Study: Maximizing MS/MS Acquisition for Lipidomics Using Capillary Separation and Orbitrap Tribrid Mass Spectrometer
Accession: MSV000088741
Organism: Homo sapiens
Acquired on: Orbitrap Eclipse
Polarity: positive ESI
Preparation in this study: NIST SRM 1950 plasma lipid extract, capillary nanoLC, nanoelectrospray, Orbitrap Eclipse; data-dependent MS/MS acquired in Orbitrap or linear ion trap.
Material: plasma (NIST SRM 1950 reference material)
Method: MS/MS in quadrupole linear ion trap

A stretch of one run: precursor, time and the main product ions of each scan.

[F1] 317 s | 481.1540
Product m/z | Relative
---: | ---:
412.9001 | 9999
463.4660 | 9447
297.0610 | 9441
241.0751 | 8960
276.7970 | 8392
366.9870 | 7156
370.9211 | 6970
318.0800 | 6883
456.3760 | 6790
412.4460 | 6396
333.1900 | 6068
419.9850 | 6041
81.0160 | 5631
304.8400 | 5442
363.1861 | 5194
222.0690 | 4983
437.1390 | 4958
285.0090 | 4876

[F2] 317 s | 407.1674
Product m/z | Relative
---: | ---:
102.0560 | 9999
270.8560 | 9763
81.0500 | 5192
338.8181 | 4937
357.2900 | 4197
145.8710 | 3728
134.9810 | 3548
202.0520 | 3271
310.9240 | 3053
123.0350 | 2941
145.0860 | 2738
334.6911 | 2438
226.9541 | 2382
356.6980 | 2155
123.8941 | 1956
189.1230 | 1943
285.1190 | 1929
349.0360 | 1831

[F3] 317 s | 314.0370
Product m/z | Relative
---: | ---:
225.0121 | 9999
91.1031 | 9516
54.9400 | 7055
92.0920 | 5288
81.0451 | 4755
148.9630 | 3830
149.9840 | 2966
99.0300 | 1125
225.9840 | 976
153.0640 | 432
141.9870 | 422

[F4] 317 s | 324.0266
Product m/z | Relative
---: | ---:
164.0610 | 9999
123.0730 | 2954
144.9910 | 2911
59.0291 | 2706
115.1030 | 2474
87.1191 | 2411
102.0370 | 2352
201.9570 | 1986
57.0110 | 1975
183.1550 | 1530
216.1591 | 1425
200.9650 | 1190
90.9301 | 1097
184.1731 | 1071
306.0380 | 1035
140.9390 | 996
142.0300 | 912
85.0520 | 901

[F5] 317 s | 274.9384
Product m/z | Relative
---: | ---:
246.9271 | 9999
80.9850 | 8093
64.9331 | 6058
91.0301 | 5914
233.8820 | 3696
256.9741 | 3408
202.9120 | 3068
219.0400 | 2678
70.9870 | 2531
215.0900 | 2513
144.8460 | 2501
173.0560 | 2432
56.9641 | 2384
230.9901 | 2300
140.8191 | 2266
199.1401 | 2260
147.0670 | 1948
228.8450 | 1842

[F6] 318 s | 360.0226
Product m/z | Relative
---: | ---:
102.1380 | 9999
99.0350 | 5031
163.1370 | 3957
216.0550 | 3549
158.8790 | 2716
123.1360 | 2522
100.0310 | 1950
164.0000 | 1917
142.0211 | 1724
100.9601 | 1589
115.0270 | 1541
73.0311 | 1353
259.9700 | 1322
91.0751 | 1190
55.0340 | 1125
342.3150 | 992
236.9030 | 987
105.1200 | 969

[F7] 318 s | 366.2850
Product m/z | Relative
---: | ---:
56.8890 | 9999
100.9871 | 6357
224.9901 | 3867
157.0111 | 3798
348.3650 | 3440
164.0620 | 3117
58.9570 | 2995
338.1100 | 2597
298.0640 | 1985
203.0231 | 1926
254.0540 | 1908
347.9731 | 1691
142.0401 | 1573
117.0131 | 1496
250.1160 | 1494
187.2420 | 1479
266.2821 | 1345
143.0040 | 1260

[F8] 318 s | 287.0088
Product m/z | Relative
---: | ---:
98.9990 | 9999
82.9330 | 4990
68.9280 | 4187
90.9760 | 3838
166.9180 | 3745
111.0690 | 3645
214.9010 | 3281
188.8880 | 3276
213.0180 | 2817
269.1010 | 2553
54.9071 | 2499
80.9810 | 2384
271.0920 | 1881
102.0630 | 1866
125.0540 | 1841
117.0391 | 1831
123.1650 | 1727
145.0381 | 1367

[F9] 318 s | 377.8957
Product m/z | Relative
---: | ---:
310.9781 | 9999
143.1221 | 8710
260.0701 | 8114
91.0511 | 5107
250.0000 | 5058
202.1961 | 4799
158.9740 | 4794
216.0521 | 4499
231.9930 | 4187
252.8020 | 3686
332.8120 | 3520
243.0780 | 3466
312.9180 | 3374
123.0870 | 3022
361.0780 | 2636
174.9100 | 2519
256.0261 | 2459
302.8490 | 2347

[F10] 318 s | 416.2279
Product m/z | Relative
---: | ---:
217.1480 | 9999
346.9380 | 8666
216.1810 | 7817
91.0030 | 5312
371.0150 | 4460
345.9631 | 3476
202.2490 | 2610
72.9490 | 2546
164.0131 | 2478
144.9280 | 2152
123.1250 | 2143
202.9690 | 2082
217.8941 | 2033
177.0241 | 1750
286.9180 | 1699
99.1010 | 1610
170.8881 | 1528
340.9250 | 1417

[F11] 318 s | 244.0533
Product m/z | Relative
---: | ---:
84.9250 | 9999
164.0311 | 9120
82.9970 | 6848
54.9880 | 6395
102.0471 | 3659
226.0050 | 3208
144.0760 | 3165
102.9950 | 2706
73.0100 | 2038
160.0120 | 1763
202.0750 | 1453
87.1040 | 1277
215.9610 | 1274
57.0110 | 1176
104.0130 | 1002
81.0120 | 951
111.9860 | 786
203.0160 | 762

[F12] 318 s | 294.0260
Product m/z | Relative
---: | ---:
163.9821 | 9999
202.0940 | 1997
102.0230 | 1855
123.0330 | 1160
157.0170 | 1125
144.9200 | 996
203.1290 | 633
101.0920 | 611
225.8031 | 606
161.0240 | 536
243.8081 | 486
228.2860 | 482
226.2051 | 401
252.9141 | 400

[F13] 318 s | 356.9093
Product m/z | Relative
---: | ---:
90.9831 | 9999
220.8891 | 7529
289.0250 | 1896
287.0380 | 1603
123.1050 | 1232
216.1930 | 993
158.8360 | 973
143.0100 | 917
202.1280 | 880
250.1550 | 875
72.9460 | 864
270.9350 | 854
231.0580 | 825
234.0210 | 738
81.0761 | 643
102.0550 | 631
285.9740 | 524
302.9401 | 502

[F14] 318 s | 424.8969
Product m/z | Relative
---: | ---:
220.9450 | 9999
90.9481 | 4907
288.7540 | 3127
289.1340 | 2522
384.8381 | 1837
102.0910 | 1055
302.0630 | 1050
334.7240 | 826
298.9650 | 652
385.2671 | 620
170.8900 | 526
357.0661 | 476
356.6670 | 473
227.0831 | 415

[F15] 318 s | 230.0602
Product m/z | Relative
---: | ---:
202.0901 | 9999
88.9310 | 3656
186.0490 | 3634
173.9880 | 3047
211.8620 | 2843
148.0880 | 2255
212.1660 | 1992
184.0081 | 1844
204.0980 | 1657
101.0931 | 1514
54.9221 | 1367
100.0750 | 1309
123.1230 | 1215
220.0820 | 1124
80.9890 | 979
188.8781 | 902
195.1811 | 844
109.0200 | 822

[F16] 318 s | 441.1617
Product m/z | Relative
---: | ---:
99.0600 | 9999
102.1251 | 3806
352.1281 | 3409
140.1380 | 2244
341.2770 | 1281
183.9951 | 1256
90.9240 | 992
168.7960 | 868
373.0650 | 818
315.0950 | 796
300.9830 | 735
158.8820 | 605
304.8651 | 595
58.0641 | 575
123.1571 | 448

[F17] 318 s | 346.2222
Product m/z | Relative
---: | ---:
223.9910 | 9999
102.0250 | 7177
247.0461 | 5205
142.9600 | 3816
102.9570 | 3264
124.0590 | 2326
245.9860 | 2084
287.0410 | 2066
80.9751 | 2016
91.0040 | 1998
123.0831 | 1728
100.1050 | 1595
142.0550 | 1523
207.1051 | 1454
290.9101 | 1288
329.1100 | 1286
204.9740 | 1267
124.9321 | 1086

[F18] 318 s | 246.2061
Product m/z | Relative
---: | ---:
115.0370 | 9999
84.0170 | 8909
164.0161 | 8223
102.0860 | 7989
204.0520 | 7975
69.0610 | 7238
205.2120 | 7083
99.0041 | 6867
223.1040 | 5352
101.0571 | 4654
161.8970 | 4638
189.0780 | 3898
146.1181 | 3768
54.9330 | 3571
201.9990 | 2900
145.0250 | 2736
106.1291 | 2619
108.9851 | 2337

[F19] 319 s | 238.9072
Product m/z | Relative
---: | ---:
221.0141 | 9999
91.0311 | 7145
105.0141 | 2490
89.0330 | 1465
72.9650 | 1190
56.9641 | 1084
163.0190 | 1043
133.0710 | 902
123.1671 | 861
171.0240 | 660
211.0990 | 634
58.9800 | 629
95.0800 | 562
148.9530 | 520
119.0620 | 450
80.9900 | 417

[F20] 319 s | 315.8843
Product m/z | Relative
---: | ---:
216.1691 | 9999
102.0971 | 4226
176.0721 | 2881
159.0341 | 1688
184.1841 | 571
84.0870 | 458

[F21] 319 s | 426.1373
Product m/z | Relative
---: | ---:
228.9801 | 9999
271.0591 | 5073
349.0700 | 2140
385.2340 | 1351
101.0010 | 1332
230.9201 | 773
289.2120 | 759
285.0500 | 707
202.0940 | 649
288.7921 | 547
123.0840 | 517

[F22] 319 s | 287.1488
Product m/z | Relative
---: | ---:
98.9620 | 9999
269.1581 | 6298
69.0460 | 5237
166.8800 | 4569
82.9920 | 3407
90.8791 | 3299
214.9901 | 3147
228.9170 | 2737
188.9520 | 2698
62.8990 | 2670
81.0531 | 2662
125.0260 | 2526
54.9561 | 1948
56.9440 | 1907
142.9270 | 1886
168.9711 | 1631
73.0090 | 1544
224.9210 | 1515

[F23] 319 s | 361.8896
Product m/z | Relative
---: | ---:
90.9560 | 9999
102.1360 | 3147
225.9240 | 2798
164.0120 | 2272
80.9701 | 1203
345.1681 | 1198
221.1281 | 989
312.9250 | 928
208.7780 | 830
275.9560 | 754
293.7991 | 725
238.9980 | 688
201.9370 | 644
143.1560 | 609
294.3350 | 602
316.9380 | 572
261.9560 | 568
302.0401 | 556

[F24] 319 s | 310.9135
Product m/z | Relative
---: | ---:
239.0311 | 9999
221.1021 | 7900
225.0251 | 3283
91.1190 | 1999
73.0071 | 1770
227.0070 | 634
243.0430 | 609

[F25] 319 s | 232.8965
Product m/z | Relative
---: | ---:
205.0970 | 9999
215.1511 | 9003
96.8700 | 8065
84.9400 | 7025
159.0150 | 6574
56.9730 | 5879
187.0590 | 5178
105.0950 | 5141
176.9670 | 5010
194.9691 | 4694
148.9410 | 4272
140.8630 | 3960
90.9400 | 3545
121.1490 | 3481
123.0140 | 3240
129.0121 | 2956
146.9840 | 2742
135.0011 | 2740

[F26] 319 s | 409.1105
Product m/z | Relative
---: | ---:
271.0280 | 9999
228.9730 | 8979
272.9570 | 3974
340.7900 | 2206
90.9370 | 1352
341.1820 | 1094
231.1720 | 1058
80.8780 | 1053
380.7700 | 834
102.1091 | 746
298.8560 | 675
189.0331 | 662
312.8110 | 621
351.2111 | 617
363.0251 | 616
291.0100 | 599
322.7810 | 577
56.9780 | 564

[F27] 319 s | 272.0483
Product m/z | Relative
---: | ---:
163.9700 | 9999
58.0001 | 5082
123.0751 | 3332
102.0611 | 1489
80.9660 | 1406
140.1400 | 1243
201.9180 | 1232
56.8890 | 1066
84.1040 | 1009
145.1351 | 875
215.9981 | 858
83.0530 | 820
128.0180 | 747
229.8540 | 747
54.9420 | 708
254.0981 | 685
84.9520 | 665
146.0240 | 658

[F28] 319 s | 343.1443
Product m/z | Relative
---: | ---:
220.1040 | 9999
202.1171 | 6205
123.1420 | 2253
143.0620 | 1463
102.0431 | 1307
163.0731 | 1252
81.0140 | 1226
91.0141 | 1070
144.9830 | 1070
216.0660 | 990
73.0700 | 966
105.0940 | 859
84.1201 | 633
274.8230 | 541
99.0261 | 501
183.9991 | 471
56.9820 | 444
159.0660 | 412

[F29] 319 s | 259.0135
Product m/z | Relative
---: | ---:
214.9501 | 9999
159.0110 | 8514
128.9640 | 3431
101.0250 | 3297
213.1650 | 3185
166.9300 | 3143
111.0281 | 2884
212.8081 | 2480
231.0110 | 2056
175.0190 | 1986
184.9690 | 1918
57.9340 | 1887
183.0031 | 1851
83.0300 | 1848
85.9941 | 1820
99.0840 | 1333
123.1440 | 1297
81.0191 | 1216

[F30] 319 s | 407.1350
Product m/z | Relative
---: | ---:
270.9460 | 9999
102.0880 | 7076
202.0450 | 3736
183.9741 | 3311
357.3351 | 3216
123.0581 | 3050
134.9580 | 2939
82.8890 | 2433
311.1430 | 2356
285.0031 | 2224
339.0620 | 2125
143.0410 | 2073
146.0351 | 1969
334.6511 | 1901
225.0350 | 1818
268.9980 | 1791
80.8860 | 1721
289.1380 | 1707

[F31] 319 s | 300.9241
Product m/z | Relative
---: | ---:
241.9061 | 9999
123.0551 | 9598
101.9921 | 8697
202.1000 | 7075
86.0881 | 6581
232.8520 | 6082
215.9910 | 5827
159.0641 | 5735
217.0800 | 5664
80.9981 | 5317
203.0270 | 5157
143.0400 | 4956
170.9730 | 4660
124.1671 | 4346
84.0900 | 3288
58.0031 | 3187
215.0390 | 3120
272.6990 | 2789

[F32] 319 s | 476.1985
Product m/z | Relative
---: | ---:
334.7831 | 9999
372.1940 | 7289
225.9320 | 5595
226.9980 | 5112
301.9821 | 4355
240.0830 | 3942
223.1160 | 3828
240.9671 | 3776
411.7760 | 3413
284.0990 | 3379
300.8600 | 3230
166.9450 | 3203
148.9760 | 2927
150.0130 | 2712
297.0831 | 2644
239.1050 | 2502
102.0450 | 2370
227.9281 | 2124

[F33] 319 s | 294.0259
Product m/z | Relative
---: | ---:
225.0361 | 9999
91.0141 | 3313
73.0581 | 2479
226.9691 | 1854
123.1330 | 695
202.1181 | 652
158.9760 | 629
216.0950 | 511
143.1431 | 508
80.9740 | 500

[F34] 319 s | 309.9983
Product m/z | Relative
---: | ---:
101.0660 | 9999
58.9580 | 7895
164.0570 | 4677
202.1070 | 3828
81.0550 | 3820
123.0700 | 3388
143.1511 | 2475
291.9561 | 2385
57.0291 | 2070
158.9800 | 1669
144.9800 | 1623
103.0210 | 1614
245.1510 | 1263
264.8631 | 1261
116.9861 | 1178
259.7520 | 1139
275.1850 | 1025
85.0681 | 1000

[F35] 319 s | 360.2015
Product m/z | Relative
---: | ---:
102.1380 | 9999
163.0060 | 5176
99.0361 | 5023
260.0790 | 3340
216.0040 | 2238
158.9860 | 2231
90.9300 | 1536
105.0750 | 1504
100.0310 | 1485
164.1161 | 1359
176.0071 | 1326
72.9241 | 1313
146.1050 | 1104
114.9750 | 1062
81.0020 | 1016
100.9700 | 992
226.9950 | 975
236.9991 | 945

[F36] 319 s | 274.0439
Product m/z | Relative
---: | ---:
201.9920 | 9999
164.0520 | 5904
220.0321 | 5786
109.1291 | 2113
175.9600 | 2026
256.2591 | 1899
232.9820 | 1850
85.0000 | 1836
80.9511 | 1768
91.0370 | 1621
57.0830 | 1610
99.1291 | 1574
123.0880 | 1442
147.9450 | 1323
197.1690 | 1212
86.0720 | 1194
166.0290 | 1151
133.9910 | 1145

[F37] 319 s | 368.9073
Product m/z | Relative
---: | ---:
299.0630 | 9999
149.0220 | 9018
167.0081 | 8993
327.0020 | 2245
281.1100 | 1842
300.8920 | 1593
90.9950 | 1212
72.9950 | 698
232.9600 | 626
224.9570 | 577
282.8470 | 480

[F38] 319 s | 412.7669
Product m/z | Relative
---: | ---:
312.7730 | 9999
202.1270 | 7992
58.0290 | 5087
80.9950 | 4711
212.1731 | 2944
243.1161 | 2649
102.1181 | 2578
298.8930 | 2425
362.8280 | 2340
344.7230 | 2330
313.2350 | 2320
140.9031 | 2214
284.9830 | 2026
82.9140 | 2001
218.8960 | 1948
184.0281 | 1849
284.0310 | 1817
91.0480 | 1791

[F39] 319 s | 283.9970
Product m/z | Relative
---: | ---:
143.1210 | 9999
142.1830 | 9462
87.9461 | 4689
54.9771 | 1389
123.0100 | 1119
84.1030 | 950
81.0160 | 577
144.8780 | 455
269.9710 | 442
86.0131 | 429
57.0330 | 420

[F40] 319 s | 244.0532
Product m/z | Relative
---: | ---:
204.0120 | 9999
222.1151 | 7240
145.0251 | 1550
84.0150 | 1233
126.1540 | 1017
202.0691 | 1016
54.9930 | 698
163.0220 | 674
227.1130 | 660
174.0990 | 622
102.0460 | 544
84.9640 | 523
98.9970 | 516
57.0020 | 472

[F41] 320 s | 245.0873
Product m/z | Relative
---: | ---:
115.0490 | 9999
102.0800 | 7372
84.1031 | 6381
223.0720 | 5458
100.9670 | 5126
204.0110 | 5078
204.9610 | 4980
164.0840 | 4809
98.9510 | 4721
68.9421 | 4213
161.9690 | 2815
73.0510 | 2732
129.0450 | 2666
111.0260 | 2315
62.0850 | 2257
189.0490 | 2239
109.0591 | 2235
146.0391 | 2234

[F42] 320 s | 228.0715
Product m/z | Relative
---: | ---:
54.9971 | 9999
83.0011 | 5358
59.9420 | 4937
84.0380 | 4140
91.0010 | 3359
200.1331 | 3298
56.9420 | 3085
88.0840 | 2677
84.9790 | 2036
128.0801 | 1939
85.9770 | 1829
218.0580 | 1825
91.9940 | 1759
72.9250 | 1716
95.0980 | 1434
144.9021 | 1388
86.9370 | 1319
74.0520 | 1315

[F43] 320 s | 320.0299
Product m/z | Relative
---: | ---:
102.0360 | 9999
99.0340 | 9089
291.8430 | 7716
123.0260 | 6908
81.0950 | 6396
163.9251 | 6193
124.0941 | 5665
302.2241 | 5574
182.0470 | 4775
143.1240 | 4240
133.0191 | 4149
273.8580 | 3273
257.2680 | 3263
174.1731 | 3165
126.0160 | 3156
121.0201 | 3153
201.9570 | 3147
69.0430 | 3142

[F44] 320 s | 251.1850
Product m/z | Relative
---: | ---:
58.9320 | 9999
229.0741 | 6752
57.0140 | 6171
196.0051 | 4655
234.9790 | 4304
235.2950 | 3647
101.0600 | 3549
120.1311 | 2702
84.9940 | 2512
234.1950 | 2219
149.0811 | 2209
59.9960 | 2085
223.9781 | 1626
191.0640 | 1533
149.9041 | 1520
133.9680 | 1511
226.9161 | 1501
197.9750 | 1404

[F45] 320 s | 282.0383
Product m/z | Relative
---: | ---:
150.0020 | 9999
91.0180 | 5725
266.0821 | 5448
267.7831 | 4950
268.1430 | 4066
58.9121 | 3655
72.9080 | 3509
141.9481 | 3182
144.9711 | 3046
226.0721 | 2778
151.8930 | 2595
264.0311 | 2541
146.1040 | 2265
119.1301 | 2213
158.9570 | 2089
83.0010 | 1936
210.0951 | 1858
250.2110 | 1763

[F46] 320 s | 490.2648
Product m/z | Relative
---: | ---:
246.1350 | 9999
102.1110 | 4712
98.9260 | 3020
265.0181 | 1995
348.6640 | 1647
189.1480 | 1545
265.9261 | 1293
390.0581 | 1273
286.0171 | 1245
371.2150 | 1243
420.0850 | 1198
130.1270 | 1123
372.3521 | 1065
224.2000 | 942
226.0580 | 935
390.4350 | 910
81.1070 | 890
170.1880 | 866

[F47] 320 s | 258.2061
Product m/z | Relative
---: | ---:
230.0910 | 9999
58.0051 | 8539
123.1330 | 2654
158.0040 | 2517
101.0781 | 2051
211.9371 | 1896
201.9151 | 1182
184.0550 | 1027
198.1610 | 871
85.0200 | 858
56.9200 | 840
84.0910 | 774
176.1071 | 771
118.1070 | 700
98.9951 | 682
102.0741 | 641
197.0951 | 630
173.9801 | 619

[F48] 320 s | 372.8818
Product m/z | Relative
---: | ---:
90.9640 | 9999
287.0990 | 7358
72.9881 | 3479
123.0730 | 3134
168.8460 | 2922
158.9321 | 2883
304.9181 | 2607
202.1080 | 2428
357.0911 | 2273
143.1350 | 2263
216.2220 | 2173
354.9940 | 1886
102.0860 | 1798
284.8900 | 1631
265.7791 | 1306
250.1281 | 1219
215.7521 | 1187
286.1261 | 1187

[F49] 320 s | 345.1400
Product m/z | Relative
---: | ---:
222.0930 | 9999
102.0761 | 4050
204.0320 | 2989
184.1561 | 988
123.1050 | 974
80.9380 | 651
90.9460 | 610
82.9170 | 596
299.1041 | 526
245.2700 | 510
277.0910 | 500
202.0210 | 439
162.0020 | 410
226.9260 | 409

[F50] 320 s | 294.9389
Product m/z | Relative
---: | ---:
225.0450 | 9999
90.9641 | 3681
72.9680 | 2116
227.0081 | 1869
123.1121 | 684
158.9550 | 675
202.0490 | 542
102.1290 | 498
143.1391 | 475
216.1320 | 449
80.9290 | 431

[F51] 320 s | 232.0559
Product m/z | Relative
---: | ---:
204.0150 | 9999
150.0650 | 2505
176.0381 | 2077
206.0880 | 2075
208.9390 | 1931
230.0220 | 1737
174.0140 | 1420
98.9610 | 1384
90.8740 | 1300
222.0940 | 1109
84.8880 | 1074
193.7930 | 1071
201.8260 | 966
186.1870 | 947
86.1160 | 888
194.1110 | 840
104.9681 | 809
159.9640 | 797

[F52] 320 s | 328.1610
Product m/z | Relative
---: | ---:
239.0010 | 9999
221.0681 | 7231
225.0340 | 3037
202.0260 | 2208
98.9690 | 1767
123.1460 | 1738
73.0200 | 1295
145.0051 | 1136
91.0980 | 958
81.0270 | 895
216.2590 | 785
143.1380 | 726
226.9230 | 612
154.0421 | 545
159.0100 | 521
56.9770 | 482
234.0901 | 433
140.0060 | 430

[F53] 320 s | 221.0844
Product m/z | Relative
---: | ---:
148.9491 | 9999
91.0870 | 2807
73.0080 | 2705
93.0230 | 1431
205.0670 | 1274
75.0420 | 1138
208.9640 | 1100
177.0270 | 690
178.8930 | 576
92.0020 | 410

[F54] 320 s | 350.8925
Product m/z | Relative
---: | ---:
91.0400 | 9999
101.0920 | 9638
202.0700 | 7717
123.1281 | 6548
143.0220 | 6246
81.0310 | 3986
228.1181 | 3955
232.7850 | 3706
102.0890 | 3635
216.1560 | 3616
203.0521 | 3258
300.8130 | 2874
243.7541 | 2570
145.0420 | 2388
236.7920 | 2326
282.7151 | 2318
264.8420 | 2221
159.1010 | 2124

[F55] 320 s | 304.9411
Product m/z | Relative
---: | ---:
163.9731 | 9999
91.0161 | 6025
102.0281 | 5844
123.1391 | 4541
168.8940 | 4013
202.1390 | 3474
80.9480 | 3076
144.9861 | 2624
142.9980 | 1733
84.0920 | 1457
57.0191 | 1141
265.2921 | 1108
193.1491 | 1013
246.3120 | 989
95.1300 | 900
84.9420 | 890
246.0021 | 886
245.0060 | 774

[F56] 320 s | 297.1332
Product m/z | Relative
---: | ---:
227.0240 | 9999
90.9840 | 2920
225.0040 | 2749
228.9671 | 2352
73.0210 | 2131
226.0810 | 1892
56.9711 | 1416
283.0710 | 1148
92.9970 | 1048
281.0660 | 1022
54.9170 | 689
80.9431 | 684
75.0590 | 657
68.8780 | 654
161.0180 | 536
265.1691 | 482
85.0110 | 482
71.0491 | 467

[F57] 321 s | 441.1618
Product m/z | Relative
---: | ---:
335.0641 | 9999
216.1640 | 6342
102.0981 | 5912
123.0810 | 4060
285.1081 | 2788
202.0461 | 2479
184.1090 | 1997
392.2380 | 1964
217.0990 | 1612
284.1690 | 1167
234.1490 | 1094
84.0861 | 984
391.7140 | 924
291.2520 | 763
203.0890 | 707
124.0590 | 652
103.1070 | 583
81.0580 | 579

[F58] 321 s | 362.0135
Product m/z | Relative
---: | ---:
104.9070 | 9999
292.9160 | 9532
91.0090 | 7002
224.8951 | 6732
129.0410 | 6528
242.8170 | 5684
240.8750 | 4242
311.1510 | 3741
173.0020 | 3411
301.1330 | 3156
101.9471 | 2643
116.9690 | 2381
302.9301 | 2294
99.0050 | 2186
300.7090 | 2159
184.9541 | 2086
80.9240 | 2011
237.7331 | 1951

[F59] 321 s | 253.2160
Product m/z | Relative
---: | ---:
98.9540 | 9999
197.0590 | 9163
57.0190 | 8052
140.9590 | 7886
179.0880 | 4364
95.0660 | 4350
228.9111 | 3937
69.0260 | 3588
85.0051 | 3364
80.9610 | 2946
235.1740 | 2919
97.0760 | 2792
137.1400 | 2188
122.9260 | 2105
184.9811 | 2077
109.0510 | 2054
210.9480 | 1758
207.1200 | 1729

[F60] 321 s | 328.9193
Product m/z | Relative
---: | ---:
98.9280 | 9999
90.9510 | 1285
240.0610 | 1163
123.1190 | 1157
220.9750 | 1007
202.9980 | 954
222.0940 | 819
175.1371 | 810
270.7750 | 595
176.8190 | 577
300.8311 | 570
202.0980 | 558
271.1620 | 529
142.9701 | 522
268.8340 | 475
135.0080 | 450
209.1401 | 437
199.1050 | 410
